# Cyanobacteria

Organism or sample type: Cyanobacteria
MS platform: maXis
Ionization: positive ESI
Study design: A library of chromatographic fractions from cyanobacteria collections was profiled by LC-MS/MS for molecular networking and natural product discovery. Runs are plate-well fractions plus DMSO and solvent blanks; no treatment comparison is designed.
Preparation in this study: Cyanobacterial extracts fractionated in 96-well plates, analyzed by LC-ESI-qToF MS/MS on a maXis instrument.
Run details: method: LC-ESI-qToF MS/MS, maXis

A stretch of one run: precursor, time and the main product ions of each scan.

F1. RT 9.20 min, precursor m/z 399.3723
• 108.0137 → 34
• 159.1197 → 38
• 191.1033 → 27
• 198.1476 → 27
• 238.0526 → 28
• 259.1671 → 26
• 343.9709 → 27
• 357.9596 → 26
• 367.7520 → 29
• 381.3172 → 27
• 383.3286 → 100
• 384.3363 → 46
• 397.2936 → 71
• 397.3351 → 39

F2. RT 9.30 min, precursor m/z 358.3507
• 76.0759 → 73
• 90.9743 → 94
• 109.1000 → 68
• 220.9357 → 65
• 222.9876 → 71
• 227.2487 → 87
• 247.0872 → 66
• 262.8963 → 87
• 277.0945 → 85
• 287.1900 → 92
• 318.8800 → 76
• 339.3311 → 74
• 341.2954 → 98
• 343.7744 → 100

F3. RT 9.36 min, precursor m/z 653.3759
• 407.2167 → 21
• 421.2393 → 21
• 451.2077 → 14
• 466.2351 → 15
• 476.2520 → 15
• 503.2374 → 13
• 521.2467 → 20
• 522.2988 → 23
• 550.2795 → 13
• 561.2402 → 13
• 581.3185 → 14
• 609.3049 → 100
• 610.3105 → 38
• 651.3908 → 14

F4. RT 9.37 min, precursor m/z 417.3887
• 136.1239 → 25
• 144.0880 → 21
• 158.1072 → 20
• 173.0923 → 24
• 201.1680 → 21
• 247.2548 → 20
• 263.2329 → 21
• 299.2719 → 28
• 353.3338 → 21
• 376.7025 → 23
• 381.3161 → 43
• 382.3192 → 34
• 399.3203 → 100
• 400.3279 → 62

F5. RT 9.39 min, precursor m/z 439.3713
• 121.0975 → 38
• 175.1451 → 39
• 232.1363 → 46
• 241.2018 → 38
• 271.2368 → 46
• 327.2126 → 41
• 352.2560 → 41
• 364.9225 → 49
• 382.2317 → 39
• 391.9976 → 39
• 418.8146 → 40
• 421.3028 → 38
• 431.7139 → 42
• 437.3436 → 100

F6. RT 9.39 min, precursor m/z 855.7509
• 365.3208 → 6
• 421.3075 → 4
• 427.3076 → 3
• 436.3098 → 8
• 436.8071 → 8
• 437.3093 → 4
• 437.3590 → 7
• 439.3176 → 100
• 440.3234 → 32
• 441.3249 → 9
• 457.3269 → 15
• 458.3328 → 5

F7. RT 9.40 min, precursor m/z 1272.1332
• 439.3177 → 100
• 440.3221 → 29
• 441.3237 → 7
• 457.3279 → 10
• 855.6501 → 35
• 856.6506 → 24
• 857.6524 → 9

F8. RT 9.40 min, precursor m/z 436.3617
• 119.0464 → 56
• 123.1130 → 51
• 148.0934 → 54
• 219.2097 → 54
• 228.1449 → 64
• 327.2198 → 52
• 346.3011 → 58
• 358.3082 → 93
• 365.3220 → 70
• 366.3208 → 100
• 381.8155 → 73
• 383.3337 → 55
• 387.2653 → 95
• 418.8065 → 51

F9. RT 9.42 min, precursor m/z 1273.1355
• 439.3183 → 100
• 440.3222 → 34
• 441.3216 → 7
• 457.3258 → 11
• 458.3335 → 6
• 855.6473 → 36
• 856.6506 → 20
• 857.6525 → 5
• 858.6655 → 3

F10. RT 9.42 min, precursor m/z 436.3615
• 119.0833 → 63
• 149.0971 → 70
• 179.1076 → 76
• 181.0841 → 77
• 184.9017 → 63
• 229.2042 → 59
• 260.1555 → 77
• 358.3032 → 60
• 365.3267 → 66
• 366.3193 → 100
• 394.3037 → 87
• 399.3173 → 61
• 404.8245 → 60
• 434.3396 → 69

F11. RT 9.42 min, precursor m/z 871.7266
• 226.9739 → 9
• 229.0235 → 8
• 281.7769 → 11
• 344.9579 → 8
• 392.4390 → 8
• 435.3024 → 8
• 454.2651 → 9
• 455.2927 → 100
• 456.2951 → 60
• 457.2903 → 10
• 467.5381 → 9
• 484.2552 → 9
• 497.2392 → 9
• 522.8029 → 9

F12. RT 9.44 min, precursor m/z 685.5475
• 148.0886 → 51
• 204.1120 → 55
• 209.0780 → 55
• 264.2678 → 55
• 282.2717 → 52
• 313.2735 → 100
• 358.1978 → 51
• 360.2121 → 65
• 365.3219 → 88
• 407.2791 → 55
• 448.0848 → 53
• 462.3135 → 59
• 543.7646 → 56
• 683.4423 → 99

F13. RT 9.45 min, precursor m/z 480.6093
• 123.0468 → 8
• 184.9911 → 8
• 375.2716 → 9
• 380.7469 → 8
• 433.6556 → 8
• 436.2956 → 9
• 438.2835 → 9
• 439.3200 → 100
• 440.3218 → 28
• 441.3224 → 15
• 457.3273 → 10
• 458.3261 → 12
• 465.3654 → 7
• 474.2909 → 8

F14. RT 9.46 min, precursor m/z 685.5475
• 135.0815 → 30
• 204.1106 → 35
• 205.1144 → 29
• 207.1375 → 29
• 359.0652 → 29
• 373.1959 → 29
• 407.2819 → 35
• 426.2322 → 31
• 474.3391 → 29
• 498.2746 → 29
• 503.3290 → 49
• 504.3401 → 39
• 599.3765 → 49
• 683.4557 → 100

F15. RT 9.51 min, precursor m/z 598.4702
• 203.1463 → 53
• 226.9488 → 80
• 263.1494 → 51
• 277.1728 → 59
• 380.7195 → 52
• 423.2249 → 64
• 461.3423 → 50
• 483.2832 → 50
• 507.3015 → 63
• 550.4537 → 51
• 587.4006 → 53
• 587.9120 → 82
• 595.4190 → 63
• 596.4211 → 100

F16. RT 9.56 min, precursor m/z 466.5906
• 193.1266 → 25
• 214.2554 → 27
• 222.1131 → 35
• 242.2121 → 45
• 242.2847 → 41
• 243.2136 → 28
• 263.1433 → 27
• 270.2400 → 63
• 423.3256 → 57
• 424.3288 → 52
• 437.8480 → 28
• 441.3378 → 45
• 446.3218 → 28
• 464.3699 → 100

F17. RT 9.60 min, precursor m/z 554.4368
• 178.0461 → 64
• 227.2465 → 54
• 277.0623 → 61
• 319.1049 → 62
• 350.7181 → 65
• 382.1960 → 54
• 417.2230 → 55
• 418.2967 → 69
• 424.8061 → 55
• 480.3032 → 58
• 550.6256 → 51
• 551.6348 → 54
• 551.8856 → 59
• 552.3981 → 100

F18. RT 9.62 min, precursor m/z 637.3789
• 226.9478 → 20
• 422.2423 → 12
• 473.2351 → 18
• 485.2310 → 12
• 486.2284 → 16
• 517.2171 → 16
• 549.2861 → 12
• 559.2691 → 100
• 560.2748 → 46
• 561.2751 → 20
• 587.2613 → 33
• 588.2624 → 21
• 619.2882 → 38
• 620.2961 → 23

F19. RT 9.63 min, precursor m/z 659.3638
• 133.0644 → 46
• 226.9514 → 52
• 485.2264 → 47
• 521.1946 → 55
• 524.8173 → 67
• 539.1935 → 43
• 555.2534 → 56
• 599.2571 → 61
• 600.2631 → 100
• 627.2579 → 65
• 628.2709 → 51
• 629.2646 → 52
• 641.2760 → 55
• 657.4382 → 58

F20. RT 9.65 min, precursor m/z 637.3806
• 459.2173 → 7
• 473.2333 → 13
• 503.2446 → 7
• 531.2351 → 9
• 549.2841 → 5
• 550.2867 → 6
• 559.2673 → 100
• 560.2714 → 38
• 561.2737 → 10
• 587.2612 → 29
• 588.2665 → 11
• 619.2892 → 69
• 620.2902 → 25
• 621.2982 → 6

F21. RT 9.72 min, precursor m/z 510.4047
• 133.0833 → 6
• 155.0914 → 6
• 226.9530 → 12
• 243.1686 → 6
• 309.9009 → 6
• 313.0938 → 6
• 320.1838 → 7
• 373.2194 → 7
• 373.7040 → 6
• 374.8847 → 8
• 467.3524 → 8
• 468.3605 → 9
• 469.3635 → 9
• 508.5802 → 100

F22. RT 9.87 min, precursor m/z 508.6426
• 135.1228 → 83
• 251.1372 → 60
• 283.2719 → 67
• 306.8902 → 100
• 344.1928 → 64
• 373.2112 → 61
• 381.8033 → 66
• 429.8050 → 81
• 466.5504 → 61
• 466.9804 → 63
• 467.3658 → 74
• 469.3701 → 81
• 505.3317 → 67
• 506.5721 → 91

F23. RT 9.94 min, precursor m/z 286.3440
• 111.1141 → 10
• 113.1309 → 10
• 113.8666 → 9
• 135.1141 → 10
• 168.1062 → 12
• 176.1084 → 11
• 199.0996 → 9
• 220.9299 → 13
• 241.1593 → 11
• 241.8861 → 10
• 243.8848 → 16
• 268.2956 → 16
• 277.1697 → 9
• 284.2950 → 100

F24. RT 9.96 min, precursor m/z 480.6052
• 148.9398 → 57
• 155.0467 → 69
• 221.0729 → 64
• 261.1193 → 62
• 365.1999 → 62
• 426.7205 → 59
• 437.3223 → 69
• 439.2059 → 58
• 440.3221 → 100
• 441.3038 → 64
• 441.3329 → 72
• 443.3449 → 68
• 444.8044 → 59
• 477.2642 → 68

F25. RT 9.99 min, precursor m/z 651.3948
• 165.0817 → 22
• 226.9507 → 74
• 235.1326 → 23
• 353.1781 → 24
• 380.2913 → 23
• 397.1871 → 27
• 437.3255 → 24
• 460.2152 → 44
• 559.2722 → 100
• 560.2682 → 60
• 584.4216 → 24
• 587.2616 → 55
• 633.3030 → 94
• 648.7288 → 23

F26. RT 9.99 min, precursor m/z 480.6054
• 153.0479 → 78
• 173.0935 → 84
• 177.9980 → 100
• 228.2343 → 82
• 242.2778 → 88
• 270.3189 → 90
• 284.1228 → 75
• 355.2757 → 92
• 413.2545 → 73
• 438.3542 → 82
• 443.3456 → 84
• 455.3799 → 76
• 463.6822 → 90
• 478.3324 → 84

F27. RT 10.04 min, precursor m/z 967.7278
• 226.9514 → 9
• 294.9400 → 5
• 416.8703 → 3
• 484.1942 → 4
• 494.5646 → 100
• 495.2981 → 89
• 495.5670 → 52
• 496.1041 → 4
• 496.3038 → 35
• 496.3856 → 4
• 496.5650 → 8
• 497.3086 → 10
• 498.3181 → 5
• 580.2766 → 4

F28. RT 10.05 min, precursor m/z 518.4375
• 207.0943 → 15
• 250.0697 → 16
• 305.1260 → 34
• 317.1003 → 17
• 321.8671 → 13
• 328.8386 → 14
• 361.1934 → 76
• 362.1943 → 14
• 363.2291 → 13
• 416.3747 → 13
• 418.2719 → 19
• 473.3148 → 100
• 474.3206 → 39
• 507.3469 → 13

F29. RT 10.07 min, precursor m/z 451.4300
• 135.0766 → 31
• 161.0919 → 30
• 185.0939 → 29
• 201.2079 → 31
• 207.1801 → 27
• 228.2268 → 71
• 232.1666 → 29
• 277.1390 → 31
• 338.3364 → 50
• 349.8434 → 32
• 379.8192 → 38
• 411.4023 → 29
• 413.2651 → 100
• 449.2184 → 32

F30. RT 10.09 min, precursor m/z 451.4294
• 114.0892 → 86
• 200.2038 → 88
• 228.1264 → 76
• 228.2284 → 67
• 277.1319 → 76
• 290.1938 → 81
• 298.2881 → 91
• 304.9973 → 78
• 348.1622 → 69
• 360.6912 → 71
• 374.8738 → 100
• 413.2695 → 76
• 414.2592 → 93
• 451.4278 → 83

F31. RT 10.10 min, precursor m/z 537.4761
• 167.0954 → 10
• 170.0074 → 18
• 200.9566 → 11
• 276.1653 → 10
• 319.2259 → 11
• 349.8205 → 11
• 361.3227 → 10
• 398.2753 → 11
• 445.4127 → 13
• 495.2975 → 100
• 496.2998 → 37
• 502.4042 → 11
• 520.5336 → 11
• 535.4827 → 12

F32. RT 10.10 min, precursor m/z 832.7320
• 158.9140 → 5
• 158.9635 → 10
• 162.9079 → 6
• 358.0954 → 4
• 360.3214 → 24
• 361.3230 → 8
• 362.9134 → 7
• 494.5595 → 30
• 495.2971 → 100
• 495.5706 → 10
• 496.2988 → 33
• 497.3098 → 5
• 504.1142 → 5
• 513.3145 → 5

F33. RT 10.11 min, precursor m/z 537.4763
• 241.1146 → 7
• 259.1877 → 7
• 270.3158 → 8
• 281.1680 → 12
• 396.2729 → 9
• 427.2519 → 11
• 467.8273 → 8
• 492.5491 → 12
• 495.2968 → 100
• 496.3007 → 32
• 497.3112 → 9
• 527.0010 → 8
• 528.0386 → 8
• 534.9670 → 8

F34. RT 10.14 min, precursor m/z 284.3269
• 116.0749 → 83
• 117.9478 → 65
• 134.9077 → 64
• 181.8212 → 82
• 188.0159 → 65
• 204.0322 → 79
• 210.2160 → 68
• 216.1556 → 64
• 217.9089 → 65
• 224.1431 → 70
• 243.1404 → 80
• 244.8907 → 67
• 266.2950 → 100
• 271.2627 → 85

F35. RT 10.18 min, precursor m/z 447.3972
• 109.1006 → 26
• 127.1111 → 30
• 169.1228 → 28
• 191.1056 → 100
• 226.9482 → 42
• 226.9710 → 25
• 237.7770 → 26
• 243.9393 → 42
• 308.8908 → 27
• 331.1776 → 25
• 374.6781 → 33
• 381.3041 → 26
• 415.2585 → 25
• 419.8336 → 25

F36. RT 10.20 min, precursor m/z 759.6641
• 196.9869 → 23
• 236.0550 → 25
• 286.8776 → 24
• 361.3268 → 25
• 422.2875 → 31
• 423.1974 → 32
• 440.2991 → 48
• 471.2869 → 25
• 532.3839 → 24
• 535.3168 → 26
• 647.4413 → 100
• 648.4506 → 52
• 649.4531 → 37
• 718.1843 → 24

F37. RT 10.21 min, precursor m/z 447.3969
• 157.1029 → 76
• 191.1074 → 100
• 223.8780 → 83
• 226.9494 → 68
• 242.9294 → 80
• 312.8857 → 73
• 321.3116 → 80
• 386.1870 → 78
• 407.2986 → 88
• 408.3395 → 80
• 415.7325 → 69
• 444.2880 → 80
• 445.3121 → 68
• 445.4600 → 66

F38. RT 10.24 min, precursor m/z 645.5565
• 158.9607 → 29
• 165.1465 → 31
• 226.9457 → 37
• 312.3304 → 30
• 313.2731 → 47
• 317.1609 → 27
• 335.1821 → 100
• 335.2362 → 26
• 336.1888 → 43
• 389.1939 → 38
• 438.7650 → 30
• 556.1665 → 42
• 576.1833 → 31
• 643.3932 → 28

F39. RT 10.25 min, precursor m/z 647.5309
• 253.8808 → 7
• 312.3257 → 16
• 313.2724 → 17
• 335.1829 → 100
• 336.1879 → 15
• 338.3439 → 7
• 391.2148 → 21
• 447.9310 → 8
• 492.0716 → 9
• 513.8521 → 8
• 611.4692 → 8
• 628.4642 → 10
• 640.0696 → 8
• 645.4729 → 16

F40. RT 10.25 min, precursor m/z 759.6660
• 183.1396 → 32
• 282.8283 → 32
• 299.1604 → 35
• 360.3315 → 52
• 422.3072 → 38
• 517.3001 → 33
• 535.3311 → 55
• 597.3337 → 30
• 624.8618 → 32
• 646.1667 → 33
• 647.4497 → 100
• 648.4485 → 55
• 649.4608 → 46
• 757.6558 → 35

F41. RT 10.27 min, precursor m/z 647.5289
• 277.1742 → 4
• 313.2719 → 13
• 335.1810 → 100
• 336.1847 → 20
• 391.2081 → 38
• 392.2096 → 13
• 645.4728 → 8
• 645.9958 → 4

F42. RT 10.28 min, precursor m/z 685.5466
• 136.1243 → 54
• 212.0817 → 47
• 217.1155 → 72
• 303.0824 → 40
• 373.1972 → 100
• 412.4730 → 49
• 429.2091 → 60
• 431.2222 → 60
• 477.3174 → 62
• 478.3324 → 62
• 490.3360 → 44
• 491.3343 → 45
• 638.4014 → 41
• 683.4996 → 64

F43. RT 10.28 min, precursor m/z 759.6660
• 174.1116 → 19
• 247.9027 → 22
• 266.9731 → 21
• 271.1252 → 21
• 282.1247 → 22
• 343.2563 → 19
• 352.8953 → 20
• 427.2144 → 22
• 535.3254 → 49
• 536.3209 → 39
• 565.2755 → 24
• 647.4500 → 100
• 648.4582 → 29
• 722.4933 → 24

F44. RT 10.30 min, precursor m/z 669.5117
• 226.9534 → 8
• 301.2065 → 10
• 313.2722 → 14
• 338.3401 → 6
• 339.1530 → 100
• 340.1545 → 20
• 341.1595 → 9
• 373.1959 → 50
• 374.1953 → 7
• 375.2446 → 10
• 377.3331 → 6
• 413.1909 → 7
• 589.4555 → 8
• 667.4534 → 9

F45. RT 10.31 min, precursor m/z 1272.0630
• 158.9570 → 5
• 182.8695 → 5
• 213.1670 → 7
• 562.7416 → 6
• 581.1852 → 5
• 595.2216 → 5
• 647.4478 → 100
• 648.4513 → 45
• 649.4451 → 14
• 669.4184 → 5
• 710.4192 → 4
• 779.4139 → 5
• 874.3542 → 5
• 1034.7052 → 5

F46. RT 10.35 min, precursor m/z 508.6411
• 213.9370 → 54
• 223.1039 → 49
• 226.9514 → 100
• 270.3124 → 49
• 282.2674 → 48
• 286.3143 → 52
• 338.3484 → 55
• 478.2417 → 49
• 491.3174 → 48
• 493.5569 → 47
• 505.8130 → 48
• 506.3077 → 58
• 506.3402 → 66
• 506.5534 → 52

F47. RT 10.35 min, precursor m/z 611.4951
• 186.8956 → 55
• 199.1068 → 90
• 200.9489 → 94
• 204.1768 → 57
• 221.1137 → 52
• 275.0548 → 53
• 275.1274 → 100
• 277.0885 → 57
• 277.1437 → 99
• 590.4481 → 85
• 590.5095 → 49
• 608.3971 → 74
• 608.4603 → 98
• 609.0502 → 51

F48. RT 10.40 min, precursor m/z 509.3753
• 153.0191 → 61
• 226.9450 → 100
• 242.2791 → 62
• 255.2898 → 55
• 256.3084 → 55
• 270.3127 → 62
• 306.8893 → 55
• 360.3152 → 62
• 371.1734 → 61
• 440.8308 → 66
• 444.9060 → 58
• 471.7938 → 61
• 489.3365 → 66
• 507.5618 → 92

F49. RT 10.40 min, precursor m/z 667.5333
• 158.9653 → 73
• 198.0475 → 55
• 265.1082 → 62
• 301.2072 → 56
• 308.8896 → 51
• 311.2587 → 80
• 334.3075 → 50
• 339.1510 → 96
• 340.1589 → 100
• 362.9223 → 66
• 373.1949 → 83
• 501.3138 → 53
• 503.3476 → 56
• 601.1074 → 54

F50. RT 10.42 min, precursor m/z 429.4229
• 157.1004 → 5
• 158.1004 → 8
• 158.9624 → 9
• 159.1165 → 6
• 177.1309 → 7
• 179.1441 → 5
• 226.9505 → 100
• 360.3228 → 8
• 362.9336 → 6
• 411.3566 → 6
• 426.3619 → 12
• 427.2502 → 5
• 427.3000 → 13
• 427.3575 → 8

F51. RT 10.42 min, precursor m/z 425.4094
• 133.0997 → 78
• 135.0794 → 71
• 145.0962 → 75
• 149.0983 → 100
• 175.1114 → 72
• 184.8957 → 71
• 187.1526 → 69
• 200.2413 → 82
• 227.0976 → 72
• 229.1507 → 69
• 289.9275 → 72
• 360.3234 → 100
• 390.0271 → 78
• 411.3611 → 94

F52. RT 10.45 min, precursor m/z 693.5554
• 90.9806 → 10
• 131.0319 → 11
• 219.1068 → 10
• 226.9507 → 15
• 280.2692 → 11
• 291.1618 → 8
• 311.1602 → 10
• 339.1830 → 9
• 360.3231 → 100
• 361.3279 → 10
• 690.4783 → 10
• 690.7884 → 15
• 691.4611 → 23
• 691.5227 → 10

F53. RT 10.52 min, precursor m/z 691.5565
• 157.0635 → 49
• 176.1610 → 48
• 263.1242 → 42
• 360.3214 → 63
• 362.9300 → 43
• 379.2077 → 46
• 413.2622 → 44
• 436.2424 → 54
• 527.3309 → 48
• 556.7725 → 46
• 645.4491 → 100
• 688.4816 → 94
• 689.3275 → 46
• 689.4971 → 45

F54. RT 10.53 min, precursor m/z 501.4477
• 184.8878 → 27
• 226.9485 → 100
• 233.1932 → 10
• 252.8758 → 13
• 265.9761 → 11
• 276.1201 → 8
• 294.9314 → 12
• 320.8641 → 18
• 362.9296 → 8
• 388.8564 → 23
• 422.9435 → 12
• 480.5145 → 8
• 498.5637 → 8
• 499.3625 → 25

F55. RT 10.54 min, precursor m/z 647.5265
• 158.9614 → 19
• 226.9477 → 40
• 242.9313 → 15
• 299.1973 → 14
• 335.1821 → 45
• 362.9229 → 20
• 430.9153 → 19
• 442.8677 → 14
• 510.8542 → 17
• 609.4854 → 14
• 644.5012 → 14
• 645.0167 → 15
• 645.4662 → 100
• 647.5324 → 16

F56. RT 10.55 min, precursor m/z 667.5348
• 158.9615 → 89
• 198.0569 → 45
• 226.9537 → 100
• 239.2373 → 83
• 305.1791 → 41
• 339.1519 → 46
• 346.7945 → 43
• 356.2798 → 41
• 362.9278 → 51
• 413.4060 → 42
• 503.3338 → 76
• 504.3483 → 84
• 664.4780 → 52
• 665.3513 → 52

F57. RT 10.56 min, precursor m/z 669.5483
• 198.0523 → 32
• 211.0564 → 36
• 219.2163 → 26
• 226.9488 → 100
• 247.0925 → 28
• 301.2082 → 28
• 339.1609 → 31
• 339.1921 → 31
• 357.2052 → 84
• 422.3016 → 27
• 475.3298 → 34
• 503.3351 → 48
• 504.3461 → 28
• 667.4554 → 45

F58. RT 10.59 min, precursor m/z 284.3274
• 98.9581 → 94
• 103.9960 → 78
• 120.9542 → 83
• 149.8256 → 80
• 181.9075 → 83
• 230.8587 → 87
• 237.1700 → 100
• 243.8833 → 91
• 258.9791 → 93
• 266.2763 → 78
• 267.2823 → 91

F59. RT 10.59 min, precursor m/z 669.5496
• 128.0648 → 47
• 216.9176 → 48
• 226.9511 → 100
• 339.1542 → 63
• 341.2021 → 73
• 362.9252 → 69
• 389.1701 → 45
• 394.8642 → 46
• 421.2937 → 43
• 435.3033 → 66
• 503.3407 → 64
• 570.8829 → 44
• 667.3960 → 55
• 667.4395 → 60

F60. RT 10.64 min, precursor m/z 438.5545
• 184.8869 → 70
• 192.8996 → 71
• 203.0982 → 71
• 212.2527 → 68
• 213.0392 → 75
• 214.2482 → 86
• 242.2880 → 100
• 243.9358 → 73
• 252.8816 → 68
• 264.1869 → 68
• 303.1273 → 79
• 350.9052 → 75
• 371.1620 → 70
• 427.9385 → 78
